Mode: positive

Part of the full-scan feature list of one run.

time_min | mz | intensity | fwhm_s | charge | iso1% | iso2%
5.60 | 159.967 | 1.4e1 | 3 | - | - | -
5.61 | 114.971 | 9.5e0 | 7 | - | - | -
5.61 | 153.982 | 3.0e0 | 3 | - | - | -
5.62 | 111.522 | 8.8e0 | 5 | - | - | -
5.62 | 491.128 | 6.4e0 | 4 | - | - | -
5.63 | 781.369 | 3.0e0 | 6 | - | - | -
5.63 | 155.984 | 3.0e0 | 3 | - | - | -
5.64 | 494.812 | 2.0e0 | 5 | - | - | -
5.66 | 158.009 | 1.7e1 | 3 | - | - | -
5.66 | 117.968 | 9.1e0 | 5 | - | - | -
5.67 | 804.262 | 1.1e1 | 4 | - | - | -
5.67 | 241.891 | 1.0e1 | 6 | - | - | -
5.67 | 970.182 | 2.0e0 | 6 | - | - | -
5.67 | 112.020 | 2.2e1 | 4 | - | - | -
5.67 | 177.057 | 5.1e0 | 3 | - | - | -
5.69 | 859.168 | 6.7e0 | 3 | - | - | -
5.70 | 172.000 | 1.0e1 | 5 | - | - | -
5.70 | 171.140 | 3.0e0 | 5 | - | - | -
5.71 | 741.218 | 1.4e1 | 4 | - | - | -
5.71 | 130.009 | 8.1e0 | 3 | - | - | -
5.72 | 143.041 | 5.2e0 | 8 | - | - | -
5.72 | 771.214 | 2.8e1 | 4 | - | - | -
5.72 | 143.965 | 8.1e0 | 4 | - | - | -
5.72 | 102.511 | 3.0e0 | 3 | - | - | -
5.73 | 111.988 | 1.3e1 | 4 | - | - | -
5.73 | 831.230 | 4.1e0 | 4 | - | - | -
5.75 | 236.940 | 4.1e0 | 5 | - | - | -
5.76 | 100.512 | 1.3e1 | 9 | - | - | -
5.76 | 207.156 | 9.1e0 | 4 | - | - | -
5.76 | 140.964 | 6.1e0 | 6 | - | - | -
5.76 | 153.004 | 3.0e0 | 5 | - | - | -
5.77 | 112.015 | 2.4e1 | 3 | - | - | -
5.78 | 493.143 | 1.3e1 | 4 | - | - | -
5.78 | 160.974 | 3.0e0 | 2 | - | - | -
5.78 | 131.969 | 9.2e0 | 4 | - | - | -
5.78 | 137.964 | 4.1e0 | 4 | - | - | -
5.80 | 580.150 | 2.3e1 | 3 | - | - | -
5.80 | 149.972 | 5.4e0 | 3 | - | - | -
5.83 | 126.954 | 6.1e0 | 4 | - | - | -
5.84 | 227.026 | 1.1e1 | 3 | - | - | -
5.88 | 112.017 | 2.5e1 | 7 | - | - | -
5.89 | 100.508 | 1.2e1 | 13 | - | - | -
5.89 | 121.032 | 2.5e1 | 4 | - | - | -
5.89 | 130.002 | 6.1e0 | 7 | - | - | -
5.90 | 110.020 | 2.6e1 | 11 | - | - | -
5.90 | 158.006 | 1.4e1 | 6 | - | - | -
5.90 | 165.992 | 6.1e0 | 3 | - | - | -
5.91 | 115.971 | 1.5e1 | 4 | - | - | -
5.92 | 159.967 | 1.2e1 | 4 | - | - | -
5.92 | 341.147 | 9.8e0 | 4 | - | - | -
5.92 | 689.242 | 9.1e0 | 6 | - | - | -
5.93 | 137.974 | 6.1e0 | 3 | - | - | -
5.95 | 184.987 | 6.1e0 | 4 | - | - | -
5.97 | 149.954 | 6.2e0 | 5 | - | - | -
5.98 | 1468.428 | 5.1e0 | 4 | - | - | -
5.98 | 331.081 | 4.1e0 | 6 | - | - | -
6.00 | 141.965 | 3.5e1 | 9 | - | - | -
6.00 | 159.981 | 7.1e0 | 4 | - | - | -
6.01 | 112.019 | 2.5e1 | 4 | - | - | -
6.01 | 258.881 | 5.1e0 | 3 | - | - | -
6.01 | 102.016 | 5.1e0 | 3 | - | - | -
6.04 | 111.982 | 1.8e1 | 3 | - | - | -
6.04 | 130.013 | 1.1e1 | 6 | - | - | -
6.05 | 700.197 | 2.0e1 | 3 | - | - | -
6.05 | 100.010 | 5.1e0 | 4 | - | - | -
6.06 | 171.996 | 1.9e1 | 3 | - | - | -
6.07 | 143.965 | 1.1e1 | 4 | - | - | -
6.08 | 303.886 | 7.1e0 | 9 | - | - | -
6.09 | 331.080 | 1.8e1 | 4 | - | - | -
6.09 | 199.986 | 6.1e0 | 4 | - | - | -
6.11 | 139.998 | 1.1e1 | 3 | - | - | -
6.11 | 393.088 | 1.3e1 | 4 | - | - | -
6.11 | 114.973 | 1.2e1 | 5 | - | - | -
6.11 | 140.995 | 6.1e0 | 9 | - | - | -
6.14 | 143.961 | 6.2e0 | 3 | - | - | -
6.15 | 100.512 | 1.7e1 | 9 | - | - | -
6.15 | 115.965 | 1.0e1 | 4 | - | - | -
6.15 | 102.016 | 8.1e0 | 4 | - | - | -
6.16 | 110.518 | 4.1e0 | 6 | - | - | -
6.16 | 111.522 | 9.2e0 | 10 | - | - | -
6.16 | 102.094 | 4.1e0 | 4 | - | - | -
6.16 | 140.956 | 4.1e0 | 3 | - | - | -
6.17 | 100.008 | 3.0e0 | 4 | - | - | -
6.18 | 557.161 | 1.7e1 | 3 | - | - | -
6.18 | 145.937 | 1.1e1 | 6 | - | - | -
6.20 | 156.973 | 1.7e1 | 3 | - | - | -
6.22 | 169.980 | 1.9e1 | 8 | - | - | -
6.22 | 131.931 | 2.0e0 | 4 | - | - | -
6.23 | 557.172 | 3.4e1 | 3 | - | - | -
6.23 | 139.996 | 1.2e1 | 3 | - | - | -
6.23 | 102.090 | 6.5e0 | 8 | - | - | -
6.25 | 202.957 | 4.1e0 | 4 | - | - | -
6.26 | 115.969 | 1.3e1 | 6 | - | - | -
6.27 | 159.968 | 1.9e1 | 9 | - | - | -
6.27 | 101.076 | 2.0e0 | 3 | - | - | -
6.27 | 111.992 | 1.4e1 | 2 | - | - | -
6.27 | 331.094 | 1.0e1 | 4 | - | - | -
6.28 | 509.160 | 7.8e0 | 4 | - | - | -
6.29 | 689.213 | 3.1e1 | 5 | - | - | -
6.31 | 179.150 | 2.4e1 | 4 | - | - | -
6.31 | 180.143 | 5.1e0 | 2 | - | - | -
6.32 | 100.513 | 1.2e1 | 2 | - | - | -
6.32 | 331.075 | 8.1e0 | 3 | - | - | -
6.33 | 241.889 | 1.3e1 | 12 | - | - | -
6.33 | 117.941 | 7.4e0 | 4 | - | - | -
6.33 | 269.070 | 7.1e0 | 5 | - | - | -
6.34 | 187.963 | 6.1e0 | 3 | - | - | -
6.35 | 669.177 | 1.5e1 | 5 | - | - | -
6.35 | 115.965 | 1.1e1 | 4 | - | - | -
6.37 | 475.121 | 5.1e0 | 3 | - | - | -
6.38 | 142.965 | 7.1e0 | 4 | - | - | -
6.38 | 778.236 | 2.6e1 | 4 | - | - | -
6.38 | 556.156 | 2.2e1 | 5 | - | - | -
6.38 | 810.275 | 1.9e1 | 3 | - | - | -
6.40 | 832.148 | 1.4e1 | 5 | - | - | -
6.40 | 780.244 | 6.1e0 | 4 | - | - | -
6.43 | 112.960 | 1.0e1 | 11 | - | - | -
6.43 | 113.018 | 7.1e0 | 6 | - | - | -
6.44 | 169.980 | 1.5e1 | 5 | - | - | -
6.44 | 154.993 | 1.5e1 | 4 | - | - | -
6.44 | 125.959 | 4.1e0 | 5 | - | - | -
6.44 | 145.934 | 1.6e1 | 17 | - | - | -
6.45 | 779.292 | 5.1e0 | 3 | - | - | -
6.46 | 111.518 | 6.4e0 | 5 | - | - | -
6.46 | 102.094 | 6.1e0 | 4 | - | - | -
6.47 | 419.105 | 2.8e1 | 6 | - | - | -
6.47 | 100.511 | 1.5e1 | 5 | - | - | -
6.47 | 405.126 | 5.1e0 | 4 | - | - | -
6.48 | 112.018 | 3.3e1 | 16 | - | - | -
6.48 | 102.016 | 1.0e1 | 4 | - | - | -
6.49 | 141.006 | 5.1e0 | 5 | - | - | -
6.49 | 597.297 | 4.1e0 | 7 | - | - | -
6.49 | 127.971 | 3.0e0 | 3 | - | - | -
6.50 | 176.985 | 5.1e0 | 4 | - | - | -
6.51 | 108.965 | 3.0e0 | 4 | - | - | -
6.52 | 143.962 | 1.3e1 | 4 | - | - | -
6.52 | 184.985 | 8.8e0 | 6 | - | - | -
6.53 | 112.019 | 2.7e1 | 16 | - | - | -
6.53 | 171.997 | 1.4e1 | 2 | - | - | -
6.53 | 175.148 | 4.1e0 | 3 | - | - | -
6.54 | 111.986 | 1.9e1 | 4 | - | - | -
6.54 | 699.188 | 5.1e0 | 6 | - | - | -
6.55 | 115.969 | 1.5e1 | 4 | - | - | -
6.55 | 117.963 | 6.2e0 | 4 | - | - | -
6.55 | 138.973 | 3.5e0 | 4 | - | - | -
6.55 | 149.948 | 5.1e0 | 3 | - | - | -
6.56 | 110.020 | 2.0e1 | 15 | - | - | -
6.56 | 102.091 | 6.1e0 | 6 | - | - | -
6.56 | 221.045 | 4.1e0 | 4 | - | - | -
6.57 | 275.886 | 5.1e0 | 6 | - | - | -
6.57 | 1305.967 | 3.0e0 | 5 | - | - | -
6.59 | 139.992 | 1.5e1 | 4 | - | - | -
6.59 | 114.973 | 1.1e1 | 5 | - | - | -
6.60 | 171.997 | 1.1e1 | 4 | - | - | -
6.60 | 113.015 | 6.1e0 | 6 | - | - | -
6.60 | 130.007 | 6.1e0 | 6 | - | - | -
6.60 | 213.900 | 4.1e0 | 7 | - | - | -
6.61 | 549.329 | 1.8e1 | 3 | - | - | -
6.61 | 236.950 | 9.2e0 | 3 | - | - | -
6.63 | 550.323 | 8.1e0 | 6 | - | - | -
6.63 | 100.958 | 2.0e0 | 3 | - | - | -
6.65 | 143.957 | 7.1e0 | 3 | - | - | -
6.66 | 201.004 | 6.1e0 | 3 | - | - | -
6.66 | 126.962 | 8.1e0 | 4 | - | - | -
6.66 | 103.956 | 3.0e0 | 4 | - | - | -
6.66 | 151.963 | 2.0e0 | 3 | - | - | -
6.67 | 158.010 | 2.3e1 | 6 | - | - | -
6.67 | 169.977 | 1.4e1 | 5 | - | - | -
6.67 | 303.887 | 7.1e0 | 10 | - | - | -
6.67 | 113.020 | 5.9e0 | 2 | - | - | -
6.67 | 102.508 | 4.1e0 | 6 | - | - | -
6.70 | 125.964 | 3.0e0 | 5 | - | - | -
6.71 | 102.030 | 9.1e0 | 8 | - | - | -
6.71 | 140.998 | 5.1e0 | 4 | - | - | -
6.71 | 242.891 | 3.0e0 | 3 | - | - | -
6.71 | 1068.476 | 2.0e0 | 3 | - | - | -
6.72 | 156.975 | 1.1e1 | 5 | - | - | -
6.74 | 111.984 | 1.9e1 | 12 | - | - | -
6.74 | 838.281 | 5.1e0 | 5 | - | - | -
6.75 | 112.518 | 6.1e0 | 4 | - | - | -
6.77 | 101.071 | 3.0e0 | 4 | - | - | -
6.79 | 101.019 | 2.0e0 | 5 | - | - | -
6.80 | 102.009 | 7.1e0 | 4 | - | - | -
6.80 | 100.014 | 7.1e0 | 4 | - | - | -
6.80 | 102.089 | 4.1e0 | 3 | - | - | -
6.81 | 143.043 | 4.1e0 | 4 | - | - | -
6.83 | 124.969 | 6.1e0 | 4 | - | - | -
6.84 | 115.968 | 1.9e1 | 8 | - | - | -
6.84 | 275.898 | 5.1e0 | 3 | - | - | -
6.86 | 114.022 | 4.1e0 | 3 | - | - | -
6.87 | 113.014 | 6.1e0 | 5 | - | - | -
6.87 | 110.516 | 4.1e0 | 3 | - | - | -
6.87 | 147.938 | 3.0e0 | 3 | - | - | -
6.87 | 101.508 | 2.0e0 | 6 | - | - | -
6.88 | 126.961 | 1.3e1 | 3 | - | - | -
6.88 | 130.000 | 5.1e0 | 4 | - | - | -
6.89 | 111.982 | 1.8e1 | 9 | - | - | -
6.92 | 171.994 | 1.0e1 | 4 | - | - | -
6.92 | 102.505 | 4.1e0 | 4 | - | - | -
6.92 | 1463.944 | 3.0e0 | 4 | - | - | -
6.93 | 100.018 | 8.1e0 | 2 | - | - | -
6.94 | 158.007 | 1.6e1 | 10 | - | - | -
6.94 | 127.963 | 4.1e0 | 5 | - | - | -
6.95 | 156.980 | 1.0e1 | 4 | - | - | -
6.96 | 100.509 | 2.0e1 | 5 | - | - | -
6.96 | 169.979 | 1.7e1 | 6 | - | - | -
6.96 | 112.518 | 7.1e0 | 10 | - | - | -
6.96 | 124.961 | 4.1e0 | 5 | - | - | -
6.97 | 102.010 | 6.1e0 | 6 | - | - | -
6.98 | 599.319 | 3.1e1 | 6 | - | - | -
6.98 | 115.968 | 2.3e1 | 5 | - | - | -
6.98 | 112.961 | 1.5e1 | 10 | - | - | -
6.98 | 182.989 | 1.1e1 | 3 | - | - | -
6.98 | 100.010 | 8.1e0 | 6 | - | - | -
6.98 | 117.966 | 7.1e0 | 4 | - | - | -
6.99 | 241.893 | 1.3e1 | 6 | - | - | -
6.99 | 113.022 | 5.1e0 | 3 | - | - | -
7.00 | 102.017 | 8.0e0 | 4 | - | - | -
7.01 | 141.001 | 7.8e0 | 7 | - | - | -
7.01 | 131.976 | 4.1e0 | 6 | - | - | -
7.01 | 100.018 | 3.0e0 | 4 | - | - | -
7.02 | 130.013 | 9.1e0 | 5 | - | - | -
7.02 | 563.301 | 4.1e0 | 4 | - | - | -
7.03 | 112.020 | 3.3e1 | 7 | - | - | -
7.04 | 557.163 | 1.2e1 | 6 | - | - | -
7.04 | 117.934 | 6.1e0 | 8 | - | - | -
7.04 | 158.006 | 1.6e1 | 6 | - | - | -
7.04 | 139.990 | 1.5e1 | 6 | - | - | -
7.05 | 126.960 | 5.1e0 | 5 | - | - | -
7.06 | 102.092 | 4.1e0 | 4 | - | - | -
7.06 | 259.896 | 3.0e0 | 4 | - | - | -
7.07 | 143.961 | 1.2e1 | 9 | - | - | -
7.08 | 124.962 | 6.1e0 | 4 | - | - | -
7.08 | 110.523 | 4.1e0 | 6 | - | - | -
7.09 | 258.889 | 1.0e1 | 4 | - | - | -
7.09 | 125.961 | 4.1e0 | 5 | - | - | -
7.09 | 110.020 | 2.1e1 | 14 | - | - | -
7.09 | 149.957 | 8.1e0 | 4 | - | - | -
7.09 | 147.973 | 6.1e0 | 4 | - | - | -
7.10 | 102.032 | 3.0e0 | 5 | - | - | -
7.12 | 295.227 | 1.6e1 | 4 | - | - | -
7.13 | 307.098 | 2.8e1 | 5 | - | - | -
7.13 | 177.133 | 2.5e1 | 4 | - | - | -
7.13 | 213.156 | 2.2e1 | 4 | - | - | -
7.13 | 384.168 | 1.1e1 | 5 | - | - | -
7.13 | 908.296 | 6.1e0 | 5 | - | - | -
7.14 | 308.085 | 8.1e0 | 4 | - | - | -
7.15 | 163.036 | 1.3e1 | 4 | - | - | -
7.15 | 269.074 | 1.2e1 | 4 | - | - | -
7.15 | 360.284 | 3.1e1 | 5 | - | - | -
7.15 | 159.119 | 2.2e1 | 6 | - | - | -
7.15 | 387.156 | 2.2e1 | 4 | - | - | -
7.15 | 112.953 | 1.4e1 | 5 | - | - | -
7.15 | 133.099 | 1.3e1 | 3 | - | - | -
7.16 | 367.188 | 1.1e1 | 4 | - | - | -
7.16 | 135.117 | 7.3e0 | 5 | - | - | -
7.17 | 497.152 | 1.6e1 | 3 | - | - | -
7.18 | 130.008 | 1.2e1 | 4 | - | - | -
7.18 | 143.964 | 7.7e0 | 2 | - | - | -
7.19 | 111.986 | 2.0e1 | 15 | - | - | -
7.19 | 265.224 | 5.1e0 | 4 | - | - | -
7.20 | 241.892 | 1.0e1 | 3 | - | - | -
7.21 | 107.088 | 8.1e0 | 4 | - | - | -
7.22 | 154.988 | 2.1e1 | 3 | - | - | -
7.22 | 236.950 | 1.0e1 | 3 | - | - | -
7.23 | 139.987 | 1.6e1 | 4 | - | - | -
7.24 | 184.991 | 1.0e1 | 4 | - | - | -
7.24 | 139.029 | 4.1e0 | 3 | - | - | -
7.25 | 112.963 | 1.6e1 | 3 | - | - | -
7.25 | 111.521 | 1.4e1 | 2 | - | - | -
7.25 | 114.971 | 1.3e1 | 5 | - | - | -
7.26 | 102.093 | 6.1e0 | 10 | - | - | -
7.26 | 660.141 | 4.1e0 | 4 | - | - | -
7.27 | 125.982 | 5.1e0 | 3 | - | - | -
7.28 | 158.007 | 2.0e1 | 4 | - | - | -
7.28 | 171.995 | 1.5e1 | 8 | - | - | -
7.28 | 143.966 | 1.1e1 | 3 | - | - | -
7.28 | 282.914 | 4.1e0 | 4 | - | - | -
7.28 | 194.125 | 3.0e0 | 4 | - | - | -
7.29 | 115.967 | 2.3e1 | 8 | - | - | -
7.29 | 241.887 | 1.5e1 | 6 | - | - | -
7.29 | 303.893 | 1.0e1 | 3 | - | - | -
7.30 | 169.983 | 1.8e1 | 10 | - | - | -
7.30 | 135.088 | 5.1e0 | 5 | - | - | -
7.31 | 165.991 | 5.1e0 | 5 | - | - | -
7.31 | 140.959 | 4.1e0 | 4 | - | - | -
7.31 | 102.513 | 3.0e0 | 5 | - | - | -
7.32 | 156.968 | 1.3e1 | 5 | - | - | -
7.35 | 321.903 | 3.0e0 | 4 | - | - | -
7.36 | 159.967 | 1.5e1 | 3 | - | - | -
7.36 | 102.012 | 7.7e0 | 5 | - | - | -
7.36 | 213.893 | 4.1e0 | 2 | - | - | -
7.37 | 100.510 | 1.7e1 | 27 | - | - | -
7.37 | 113.018 | 1.0e1 | 10 | - | - | -
7.39 | 110.020 | 2.6e1 | 13 | - | - | -
7.39 | 115.970 | 1.6e1 | 11 | - | - | -
7.39 | 171.997 | 1.5e1 | 9 | - | - | -
7.39 | 117.937 | 9.1e0 | 16 | - | - | -
7.39 | 113.013 | 6.1e0 | 3 | - | - | -
7.39 | 433.117 | 4.0e0 | 5 | - | - | -
7.42 | 112.018 | 3.6e1 | 20 | - | - | -
7.42 | 139.995 | 1.2e1 | 4 | - | - | -
7.43 | 117.962 | 1.1e1 | 4 | - | - | -
7.43 | 127.967 | 5.1e0 | 4 | - | - | -
7.44 | 101.068 | 3.0e0 | 3 | - | - | -
7.45 | 178.131 | 2.0e0 | 4 | - | - | -
7.46 | 158.008 | 1.5e1 | 6 | - | - | -
7.46 | 101.068 | 3.0e0 | 3 | - | - | -
7.46 | 114.078 | 2.0e0 | 5 | - | - | -
7.48 | 146.966 | 3.0e0 | 3 | - | - | -
7.48 | 241.892 | 1.3e1 | 6 | - | - | -
7.48 | 114.975 | 8.1e0 | 4 | - | - | -
7.49 | 165.133 | 2.6e1 | 9 | - | - | -
7.49 | 238.068 | 1.4e1 | 4 | - | - | -
7.51 | 102.016 | 8.1e0 | 10 | - | - | -
7.52 | 145.937 | 1.4e1 | 5 | - | - | -
7.53 | 112.958 | 1.3e1 | 4 | - | - | -
7.53 | 141.000 | 1.2e1 | 6 | - | - | -
7.53 | 139.994 | 1.5e1 | 5 | - | - | -
7.53 | 201.007 | 6.1e0 | 5 | - | - | -
7.54 | 113.019 | 7.1e0 | 3 | - | - | -
7.55 | 717.420 | 3.6e1 | 4 | 1 | 56 | -
7.55 | 613.278 | 7.1e0 | 5 | - | - | -
7.56 | 376.311 | 2.9e1 | 4 | - | - | -
7.56 | 718.432 | 1.4e1 | 3 | - | - | -
7.56 | 167.145 | 1.2e1 | 5 | - | - | -
7.57 | 507.389 | 1.5e1 | 3 | - | - | -
7.57 | 384.177 | 1.0e1 | 5 | - | - | -
7.58 | 612.291 | 2.1e1 | 4 | - | - | -
7.58 | 171.106 | 9.2e0 | 5 | - | - | -
7.58 | 713.410 | 8.1e0 | 4 | - | - | -
7.59 | 158.004 | 1.1e1 | 5 | - | - | -
7.59 | 156.975 | 8.2e0 | 6 | - | - | -
7.60 | 112.018 | 3.3e1 | 17 | - | - | -
7.60 | 111.521 | 1.2e1 | 12 | - | - | -
7.60 | 158.004 | 1.1e1 | 5 | - | - | -
7.60 | 123.117 | 5.6e0 | 4 | - | - | -
7.61 | 139.991 | 1.2e1 | 4 | - | - | -
7.62 | 308.090 | 1.6e1 | 4 | - | - | -
7.63 | 199.988 | 7.1e0 | 5 | - | - | -
7.64 | 198.158 | 1.0e1 | 6 | - | - | -
7.64 | 180.152 | 3.6e1 | 7 | - | - | -
7.64 | 107.089 | 8.9e0 | 4 | - | - | -
7.65 | 601.329 | 3.3e1 | 5 | - | - | -
7.65 | 307.101 | 2.8e1 | 3 | - | - | -
7.65 | 133.104 | 2.2e1 | 10 | - | - | -
7.65 | 110.022 | 1.9e1 | 8 | - | - | -
7.65 | 135.118 | 1.8e1 | 6 | - | - | -
7.65 | 130.008 | 5.1e0 | 4 | - | - | -
7.66 | 119.087 | 3.3e1 | 3 | - | - | -
7.66 | 137.133 | 2.1e1 | 6 | - | - | -
7.66 | 121.105 | 1.9e1 | 4 | - | - | -
7.67 | 273.084 | 2.2e1 | 4 | - | - | -
7.67 | 114.971 | 1.1e1 | 5 | - | - | -
7.68 | 268.075 | 2.3e1 | 5 | - | - | -
7.68 | 167.145 | 1.5e1 | 5 | - | - | -
7.68 | 484.249 | 1.4e1 | 3 | - | - | -
7.70 | 110.524 | 3.0e0 | 4 | - | - | -
7.70 | 169.983 | 1.7e1 | 4 | - | - | -
7.71 | 139.994 | 1.3e1 | 4 | - | - | -
7.71 | 131.976 | 6.1e0 | 4 | - | - | -
7.71 | 369.019 | 4.1e0 | 5 | - | - | -
7.73 | 154.992 | 2.0e1 | 5 | - | - | -
7.73 | 198.164 | 8.1e0 | 4 | - | - | -
7.74 | 309.109 | 7.6e0 | 2 | - | - | -
7.74 | 165.988 | 7.1e0 | 4 | - | - | -
7.75 | 102.128 | 4.1e0 | 8 | - | - | -
7.75 | 112.959 | 1.1e1 | 5 | - | - | -
7.75 | 117.961 | 8.1e0 | 5 | - | - | -
7.77 | 145.936 | 1.8e1 | 6 | - | - | -
7.77 | 109.096 | 4.1e0 | 4 | - | - | -
7.77 | 146.981 | 3.0e0 | 5 | - | - | -
7.78 | 158.003 | 2.2e1 | 6 | - | - | -
7.78 | 133.101 | 6.1e0 | 3 | - | - | -
7.81 | 117.952 | 9.1e0 | 4 | - | - | -
7.81 | 100.009 | 7.1e0 | 6 | - | - | -
7.81 | 139.985 | 1.9e1 | 5 | - | - | -
7.81 | 149.959 | 4.3e0 | 5 | - | - | -
7.81 | 139.028 | 4.1e0 | 4 | - | - | -
7.85 | 137.993 | 5.1e0 | 6 | - | - | -
7.85 | 127.972 | 4.1e0 | 8 | - | - | -
7.85 | 147.975 | 4.1e0 | 4 | - | - | -
7.86 | 143.031 | 3.4e0 | 3 | - | - | -
7.86 | 110.518 | 5.1e0 | 3 | - | - | -
7.87 | 640.242 | 1.3e1 | 4 | - | - | -
7.87 | 117.933 | 1.0e1 | 9 | - | - | -
7.88 | 165.980 | 6.1e0 | 4 | - | - | -
7.89 | 607.320 | 1.8e1 | 5 | - | - | -
7.89 | 680.283 | 1.6e1 | 3 | - | - | -
7.89 | 112.963 | 1.6e1 | 5 | - | - | -
7.90 | 249.056 | 6.1e0 | 4 | - | - | -
7.91 | 154.987 | 1.7e1 | 2 | - | - | -
7.91 | 513.293 | 1.5e1 | 3 | - | - | -
7.91 | 184.990 | 1.3e1 | 6 | - | - | -
7.91 | 312.123 | 6.1e0 | 3 | - | - | -
7.91 | 697.277 | 3.0e0 | 4 | - | - | -
7.92 | 100.509 | 2.1e1 | 6 | - | - | -
7.92 | 156.961 | 6.1e0 | 5 | - | - | -
7.92 | 534.301 | 3.0e0 | 4 | - | - | -
7.92 | 110.021 | 2.3e1 | 13 | - | - | -
